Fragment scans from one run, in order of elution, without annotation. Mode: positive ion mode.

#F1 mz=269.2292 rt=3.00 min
m/z & norm. int. \\
91.050 & 35 \\
95.086 & 41 \\
105.070 & 79 \\
118.071 & 28 \\
119.084 & 100 \\
129.068 & 32 \\
131.087 & 39 \\
145.099 & 48 \\
147.119 & 37 \\
157.105 & 52 \\
158.102 & 43 \\
159.113 & 56 \\
171.116 & 31 \\
173.134 & 30 \\
185.132 & 28 \\
199.146 & 61 \\
213.163 & 51 \\
269.230 & 77 \\

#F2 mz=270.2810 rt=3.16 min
m/z & norm. int. \\
105.069 & 15 \\
106.073 & 5 \\
107.085 & 15 \\
119.084 & 10 \\
121.101 & 10 \\
129.074 & 4 \\
133.095 & 4 \\
143.089 & 7 \\
144.091 & 10 \\
145.100 & 11 \\
156.093 & 6 \\
157.101 & 6 \\
159.114 & 5 \\
171.116 & 5 \\
173.133 & 9 \\
175.142 & 4 \\
213.168 & 6 \\
270.282 & 100 \\

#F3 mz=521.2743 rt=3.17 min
m/z & norm. int. \\
133.099 & 4 \\
159.118 & 2 \\
203.054 & 11 \\
259.106 & 3 \\
271.131 & 3 \\
275.202 & 3 \\
301.123 & 5 \\
320.120 & 2 \\
339.195 & 22 \\
340.200 & 4 \\
341.210 & 59 \\
342.211 & 7 \\
343.224 & 36 \\
344.234 & 7 \\
345.242 & 19 \\
357.204 & 3 \\
519.257 & 100 \\
521.272 & 45 \\

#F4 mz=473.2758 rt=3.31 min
m/z & norm. int. \\
277.217 & 2 \\
307.224 & 2 \\
311.228 & 2 \\
313.161 & 4 \\
345.150 & 2 \\
395.189 & 2 \\
471.258 & 8 \\
473.273 & 100 \\

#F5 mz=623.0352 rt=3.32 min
m/z & norm. int. \\
269.944 & 9 \\
274.933 & 10 \\
289.947 & 16 \\
311.954 & 8 \\
329.956 & 10 \\
331.956 & 19 \\
351.964 & 11 \\
352.948 & 8 \\
393.972 & 28 \\
413.977 & 10 \\
415.973 & 13 \\
455.989 & 17 \\
475.995 & 22 \\
477.989 & 33 \\
540.008 & 100 \\
541.009 & 12 \\
558.018 & 32 \\
623.034 & 60 \\

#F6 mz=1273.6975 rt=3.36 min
m/z & norm. int. \\
111.050 & 16 \\
121.099 & 14 \\
133.100 & 14 \\
205.126 & 14 \\
223.099 & 14 \\
241.111 & 38 \\
269.190 & 19 \\
297.186 & 52 \\
315.199 & 54 \\
333.207 & 61 \\
425.230 & 17 \\
443.244 & 35 \\
444.247 & 16 \\
461.253 & 54 \\
462.260 & 17 \\
479.263 & 100 \\
480.268 & 22 \\
497.272 & 24 \\

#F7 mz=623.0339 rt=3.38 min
m/z & norm. int. \\
247.935 & 9 \\
269.937 & 10 \\
287.948 & 12 \\
289.949 & 11 \\
329.962 & 9 \\
331.961 & 16 \\
351.959 & 11 \\
393.973 & 27 \\
413.977 & 19 \\
415.975 & 14 \\
455.986 & 19 \\
457.981 & 10 \\
475.993 & 24 \\
477.991 & 29 \\
540.006 & 100 \\
541.014 & 9 \\
558.015 & 31 \\
623.031 & 78 \\

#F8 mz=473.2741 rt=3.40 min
m/z & norm. int. \\
199.159 & 2 \\
345.152 & 6 \\
346.158 & 4 \\
435.239 & 4 \\
445.257 & 4 \\
471.253 & 14 \\
473.272 & 100 \\

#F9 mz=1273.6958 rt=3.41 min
m/z & norm. int. \\
111.080 & 15 \\
133.100 & 12 \\
193.123 & 12 \\
241.108 & 53 \\
243.088 & 17 \\
269.190 & 15 \\
279.173 & 14 \\
297.186 & 37 \\
315.195 & 58 \\
333.208 & 32 \\
425.231 & 19 \\
443.243 & 23 \\
444.244 & 13 \\
461.254 & 66 \\
462.255 & 13 \\
479.261 & 100 \\
480.263 & 27 \\
497.273 & 19 \\

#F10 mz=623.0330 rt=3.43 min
m/z & norm. int. \\
125.991 & 13 \\
245.937 & 10 \\
247.934 & 9 \\
269.936 & 8 \\
289.942 & 14 \\
290.927 & 8 \\
331.954 & 15 \\
351.958 & 15 \\
393.967 & 28 \\
413.978 & 13 \\
415.972 & 13 \\
455.987 & 18 \\
475.994 & 23 \\
477.988 & 35 \\
540.004 & 100 \\
541.000 & 13 \\
558.013 & 37 \\
623.032 & 66 \\

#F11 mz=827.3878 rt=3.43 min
m/z & norm. int. \\
135.114 & 21 \\
191.148 & 22 \\
215.178 & 20 \\
250.156 & 100 \\
251.157 & 32 \\
356.197 & 37 \\
463.269 & 19 \\
474.198 & 18 \\
505.222 & 21 \\
566.294 & 41 \\
566.784 & 22 \\
569.210 & 20 \\
656.302 & 23 \\
723.354 & 20 \\
737.380 & 22 \\
738.876 & 17 \\
824.393 & 23 \\
825.411 & 21 \\

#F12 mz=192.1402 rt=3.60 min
m/z & norm. int. \\
91.051 & 77 \\
92.057 & 8 \\
118.062 & 11 \\
119.050 & 100 \\
120.054 & 12 \\
160.047 & 6 \\
192.137 & 3 \\

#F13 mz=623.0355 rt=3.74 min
m/z & norm. int. \\
269.936 & 12 \\
274.938 & 10 \\
287.950 & 8 \\
289.949 & 12 \\
311.946 & 9 \\
331.955 & 19 \\
333.945 & 9 \\
351.966 & 9 \\
393.971 & 26 \\
413.982 & 13 \\
415.976 & 19 \\
455.987 & 23 \\
475.992 & 21 \\
477.986 & 39 \\
540.003 & 100 \\
541.005 & 14 \\
558.017 & 29 \\
623.031 & 72 \\

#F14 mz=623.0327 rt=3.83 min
m/z & norm. int. \\
247.932 & 9 \\
269.940 & 10 \\
274.935 & 10 \\
289.947 & 20 \\
311.947 & 11 \\
331.955 & 21 \\
351.968 & 11 \\
353.961 & 10 \\
393.971 & 28 \\
413.980 & 17 \\
415.974 & 18 \\
455.995 & 13 \\
457.984 & 8 \\
475.989 & 23 \\
477.989 & 35 \\
540.005 & 100 \\
558.015 & 43 \\
623.031 & 74 \\

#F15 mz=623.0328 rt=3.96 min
m/z & norm. int. \\
245.940 & 9 \\
247.930 & 9 \\
269.942 & 10 \\
289.948 & 13 \\
290.931 & 14 \\
311.949 & 10 \\
331.957 & 24 \\
351.962 & 15 \\
393.972 & 26 \\
413.979 & 20 \\
415.974 & 20 \\
455.986 & 12 \\
475.995 & 24 \\
477.991 & 35 \\
540.008 & 100 \\
541.011 & 14 \\
558.018 & 35 \\
623.034 & 89 \\

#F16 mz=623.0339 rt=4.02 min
m/z & norm. int. \\
245.939 & 12 \\
269.937 & 13 \\
274.936 & 12 \\
289.946 & 17 \\
290.928 & 9 \\
309.954 & 9 \\
331.956 & 20 \\
351.965 & 16 \\
393.971 & 27 \\
413.972 & 18 \\
415.974 & 12 \\
455.988 & 25 \\
475.991 & 22 \\
477.986 & 41 \\
540.005 & 100 \\
541.004 & 15 \\
558.015 & 43 \\
623.032 & 87 \\

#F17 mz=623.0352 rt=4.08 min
m/z & norm. int. \\
269.944 & 14 \\
287.948 & 12 \\
290.931 & 11 \\
309.957 & 11 \\
329.960 & 17 \\
331.958 & 26 \\
333.955 & 11 \\
393.973 & 31 \\
413.980 & 15 \\
415.973 & 18 \\
455.989 & 24 \\
457.983 & 13 \\
475.991 & 24 \\
477.987 & 39 \\
540.008 & 100 \\
541.005 & 16 \\
558.017 & 45 \\
623.031 & 88 \\

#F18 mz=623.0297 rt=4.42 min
m/z & norm. int. \\
125.990 & 9 \\
267.942 & 9 \\
269.939 & 9 \\
274.934 & 9 \\
289.948 & 11 \\
291.940 & 11 \\
331.953 & 16 \\
351.962 & 11 \\
393.973 & 22 \\
413.982 & 15 \\
415.977 & 14 \\
455.990 & 17 \\
475.994 & 22 \\
477.986 & 28 \\
540.006 & 100 \\
541.010 & 10 \\
558.015 & 35 \\
623.032 & 62 \\

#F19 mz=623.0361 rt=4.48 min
m/z & norm. int. \\
245.939 & 9 \\
267.944 & 12 \\
274.936 & 10 \\
289.947 & 11 \\
290.928 & 13 \\
329.959 & 11 \\
331.955 & 14 \\
351.965 & 9 \\
393.972 & 25 \\
413.979 & 13 \\
415.973 & 18 \\
455.993 & 16 \\
475.994 & 19 \\
477.990 & 32 \\
540.008 & 100 \\
541.005 & 12 \\
558.013 & 41 \\
623.033 & 70 \\

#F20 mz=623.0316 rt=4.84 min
m/z & norm. int. \\
245.939 & 11 \\
247.933 & 9 \\
274.936 & 8 \\
287.949 & 13 \\
290.931 & 17 \\
311.948 & 10 \\
331.955 & 22 \\
351.960 & 12 \\
393.972 & 30 \\
413.978 & 13 \\
415.976 & 15 \\
455.992 & 12 \\
475.991 & 26 \\
477.991 & 27 \\
540.005 & 100 \\
541.006 & 15 \\
558.018 & 37 \\
623.031 & 71 \\

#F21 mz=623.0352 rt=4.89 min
m/z & norm. int. \\
267.943 & 8 \\
269.939 & 8 \\
289.947 & 10 \\
290.929 & 8 \\
331.955 & 13 \\
333.947 & 9 \\
351.966 & 8 \\
373.970 & 8 \\
393.968 & 24 \\
413.979 & 11 \\
415.969 & 11 \\
455.992 & 21 \\
475.990 & 19 \\
477.986 & 32 \\
540.003 & 100 \\
541.004 & 12 \\
558.011 & 29 \\
623.031 & 71 \\

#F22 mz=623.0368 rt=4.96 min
m/z & norm. int. \\
245.940 & 9 \\
247.938 & 7 \\
287.949 & 11 \\
289.947 & 9 \\
290.934 & 7 \\
331.960 & 10 \\
349.970 & 8 \\
351.958 & 12 \\
393.971 & 18 \\
413.974 & 9 \\
415.976 & 14 \\
455.986 & 17 \\
475.994 & 19 \\
477.987 & 35 \\
540.006 & 100 \\
541.005 & 12 \\
558.018 & 28 \\
623.033 & 79 \\

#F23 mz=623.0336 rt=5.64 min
m/z & norm. int. \\
204.975 & 12 \\
248.977 & 12 \\
288.935 & 13 \\
289.947 & 14 \\
311.950 & 15 \\
331.957 & 17 \\
351.969 & 17 \\
393.969 & 27 \\
413.979 & 17 \\
415.974 & 15 \\
455.986 & 15 \\
475.996 & 25 \\
477.992 & 30 \\
540.008 & 100 \\
541.005 & 19 \\
558.018 & 47 \\
559.012 & 12 \\
623.029 & 99 \\

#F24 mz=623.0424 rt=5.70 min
m/z & norm. int. \\
269.942 & 11 \\
274.937 & 7 \\
289.951 & 9 \\
290.931 & 10 \\
311.948 & 8 \\
331.957 & 16 \\
351.962 & 9 \\
373.966 & 7 \\
393.970 & 19 \\
395.962 & 9 \\
413.983 & 9 \\
415.975 & 7 \\
455.994 & 18 \\
475.993 & 24 \\
477.986 & 29 \\
540.004 & 100 \\
541.011 & 11 \\
558.015 & 35 \\

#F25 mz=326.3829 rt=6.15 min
m/z & norm. int. \\
119.084 & 2 \\
186.224 & 16 \\
270.287 & 2 \\
284.290 & 3 \\
326.380 & 100 \\

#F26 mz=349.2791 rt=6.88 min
m/z & norm. int. \\
105.070 & 8 \\
109.067 & 21 \\
119.090 & 10 \\
123.082 & 53 \\
124.085 & 9 \\
133.098 & 14 \\
135.086 & 8 \\
179.144 & 61 \\
180.145 & 11 \\
193.162 & 7 \\
281.216 & 7 \\
289.251 & 12 \\
293.212 & 100 \\
294.215 & 12 \\
303.280 & 9 \\
307.220 & 10 \\
331.271 & 19 \\
332.263 & 15 \\

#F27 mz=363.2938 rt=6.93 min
m/z & norm. int. \\
95.082 & 4 \\
119.083 & 4 \\
123.081 & 37 \\
137.097 & 7 \\
179.143 & 34 \\
261.221 & 4 \\
275.198 & 6 \\
289.258 & 4 \\
290.269 & 4 \\
295.233 & 4 \\
307.227 & 34 \\
308.231 & 8 \\
313.256 & 4 \\
319.272 & 4 \\
321.253 & 5 \\
322.273 & 4 \\
331.263 & 14 \\
363.291 & 100 \\

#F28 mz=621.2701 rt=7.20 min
m/z & norm. int. \\
446.481 & 4 \\
447.490 & 4 \\
474.497 & 5 \\
475.506 & 7 \\
478.276 & 4 \\
487.512 & 4 \\
501.532 & 4 \\
533.576 & 26 \\
534.578 & 8 \\
540.332 & 11 \\
558.354 & 4 \\
561.590 & 100 \\
562.592 & 31 \\
563.596 & 6 \\
589.602 & 5 \\
593.635 & 38 \\
594.639 & 16 \\
595.641 & 4 \\

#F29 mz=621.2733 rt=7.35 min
m/z & norm. int. \\
248.984 & 13 \\
287.952 & 10 \\
289.941 & 11 \\
311.947 & 14 \\
331.960 & 13 \\
351.959 & 13 \\
373.971 & 13 \\
393.973 & 27 \\
413.972 & 13 \\
415.977 & 13 \\
455.986 & 27 \\
475.995 & 26 \\
477.992 & 32 \\
540.005 & 100 \\
541.008 & 19 \\
558.015 & 37 \\
561.249 & 19 \\
621.278 & 16 \\

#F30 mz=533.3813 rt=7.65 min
m/z & norm. int. \\
407.314 & 100 \\
408.312 & 17 \\
409.332 & 10 \\
533.374 & 9 \\

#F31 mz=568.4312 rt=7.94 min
m/z & norm. int. \\
105.069 & 45 \\
107.085 & 57 \\
119.085 & 66 \\
131.085 & 42 \\
133.101 & 47 \\
143.088 & 49 \\
145.102 & 100 \\
157.101 & 54 \\
159.117 & 51 \\
171.117 & 44 \\
173.132 & 63 \\
183.118 & 58 \\
195.118 & 43 \\
197.135 & 54 \\
209.133 & 58 \\
211.150 & 58 \\
237.165 & 41 \\
476.365 & 85 \\

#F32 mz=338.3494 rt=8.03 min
m/z & norm. int. \\
93.068 & 37 \\
95.083 & 35 \\
97.096 & 53 \\
100.075 & 53 \\
107.084 & 48 \\
109.100 & 40 \\
111.083 & 37 \\
114.091 & 46 \\
121.101 & 41 \\
125.096 & 28 \\
135.117 & 37 \\
149.133 & 18 \\
254.274 & 18 \\
296.327 & 51 \\
303.305 & 100 \\
304.309 & 21 \\
321.315 & 94 \\
322.319 & 19 \\

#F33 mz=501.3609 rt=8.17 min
m/z & norm. int. \\
376.346 & 3 \\
403.322 & 5 \\
501.356 & 100 \\

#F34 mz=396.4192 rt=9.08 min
m/z & norm. int. \\
159.250 & 5 \\
256.401 & 5 \\
326.541 & 6 \\
340.555 & 100 \\
341.561 & 24 \\
342.568 & 6 \\

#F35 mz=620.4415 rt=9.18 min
m/z & norm. int. \\
160.128 & 52 \\
161.130 & 5 \\
165.166 & 8 \\
192.168 & 100 \\
193.176 & 9 \\
194.170 & 5 \\
332.114 & 2 \\
416.180 & 3 \\
476.228 & 3 \\
478.224 & 2 \\
540.262 & 5 \\
558.280 & 2 \\

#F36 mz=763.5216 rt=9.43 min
m/z & norm. int. \\
98.073 & 6 \\
100.113 & 6 \\
101.070 & 100 \\
102.074 & 14 \\
102.127 & 26 \\
184.079 & 5 \\
495.278 & 5 \\
496.272 & 4 \\
551.330 & 6 \\
552.336 & 3 \\
608.403 & 7 \\
725.375 & 7 \\
763.511 & 3 \\

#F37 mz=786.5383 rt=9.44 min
m/z & norm. int. \\
123.092 & 13 \\
124.087 & 100 \\
125.085 & 13 \\
383.143 & 5 \\
439.203 & 14 \\
440.203 & 3 \\
495.269 & 30 \\
496.271 & 12 \\
551.329 & 26 \\
552.335 & 8 \\
607.394 & 9 \\
608.398 & 7 \\

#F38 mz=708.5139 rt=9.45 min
m/z & norm. int. \\
134.982 & 5 \\
327.083 & 3 \\
383.143 & 10 \\
439.206 & 21 \\
440.210 & 7 \\
495.267 & 86 \\
496.269 & 31 \\
497.277 & 4 \\
551.328 & 100 \\
552.335 & 28 \\
553.330 & 6 \\
575.510 & 3 \\
597.482 & 3 \\
607.395 & 48 \\
608.398 & 19 \\
609.403 & 7 \\
663.456 & 7 \\
664.461 & 5 \\

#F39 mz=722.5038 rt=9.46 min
m/z & norm. int. \\
327.083 & 4 \\
383.144 & 7 \\
439.204 & 21 \\
440.205 & 10 \\
495.267 & 100 \\
496.271 & 35 \\
497.273 & 4 \\
551.329 & 74 \\
552.333 & 28 \\
553.337 & 4 \\
601.515 & 5 \\
607.392 & 34 \\
608.398 & 14 \\
609.406 & 6 \\
663.465 & 5 \\
664.461 & 4 \\
685.437 & 62 \\
686.439 & 13 \\

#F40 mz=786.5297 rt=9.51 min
m/z & norm. int. \\
124.088 & 100 \\
125.092 & 18 \\
151.100 & 7 \\
184.077 & 18 \\
327.074 & 5 \\
439.208 & 9 \\
495.256 & 13 \\
532.565 & 6 \\
551.328 & 9 \\
607.379 & 4 \\
769.304 & 6 \\
784.525 & 6 \\

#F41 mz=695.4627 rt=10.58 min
m/z & norm. int. \\
120.965 & 10 \\
137.138 & 7 \\
263.237 & 8 \\
264.223 & 5 \\
337.292 & 7 \\
415.213 & 10 \\
433.235 & 14 \\
439.224 & 7 \\
562.519 & 5 \\
573.489 & 6 \\
574.501 & 12 \\
575.506 & 100 \\
576.509 & 42 \\
577.523 & 11 \\
595.468 & 11 \\
597.485 & 52 \\
598.486 & 34 \\
599.492 & 18 \\

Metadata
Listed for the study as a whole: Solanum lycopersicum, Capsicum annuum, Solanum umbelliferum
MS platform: micrOTOF-Q II
Material: yellow leaf
Extract: ethyl acetate:methanol:water 2:2:1
Study: 3D Nightshades MTQ
